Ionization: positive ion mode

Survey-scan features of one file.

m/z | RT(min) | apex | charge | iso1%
220.166 | 0.32 | 3.1e3 | - | -
238.071 | 0.32 | 2.5e3 | - | -
229.142 | 0.32 | 1.9e3 | - | -
463.033 | 0.33 | 1.0e4 | - | -
832.826 | 0.33 | 9.9e3 | - | -
599.008 | 0.33 | 9.9e3 | - | -
508.862 | 0.33 | 8.0e3 | - | -
900.815 | 0.33 | 8.0e3 | - | -
712.824 | 0.33 | 7.6e3 | - | -
644.840 | 0.33 | 7.5e3 | - | -
576.850 | 0.33 | 6.5e3 | - | -
666.992 | 0.33 | 6.4e3 | - | -
780.814 | 0.33 | 5.9e3 | - | -
848.803 | 0.33 | 5.6e3 | - | -
479.008 | 0.33 | 4.9e3 | - | -
680.876 | 0.33 | 4.5e3 | - | -
916.792 | 0.33 | 4.2e3 | - | -
320.872 | 0.33 | 4.1e3 | - | -
614.981 | 0.33 | 3.8e3 | - | -
682.965 | 0.33 | 3.4e3 | - | -
456.848 | 0.33 | 2.7e3 | - | -
984.781 | 0.33 | 2.6e3 | - | -
640.833 | 0.33 | 2.4e3 | - | -
964.788 | 0.33 | 9.9e3 | - | -
812.836 | 0.33 | 9.6e3 | 1 | 19
880.827 | 0.33 | 9.5e3 | - | -
846.832 | 0.33 | 9.5e3 | - | -
752.837 | 0.33 | 9.1e3 | - | -
760.823 | 0.33 | 8.4e3 | - | -
464.865 | 0.33 | 8.3e3 | - | -
584.869 | 0.33 | 7.7e3 | - | -
744.852 | 0.33 | 7.5e3 | - | -
982.809 | 0.33 | 7.3e3 | - | -
380.903 | 0.33 | 6.8e3 | - | -
516.879 | 0.33 | 6.7e3 | - | -
836.799 | 0.33 | 6.2e3 | - | -
336.019 | 0.33 | 4.8e3 | - | -
923.308 | 0.33 | 3.9e3 | - | -
539.980 | 0.33 | 3.5e3 | - | -
124.923 | 0.33 | 3.1e3 | - | -
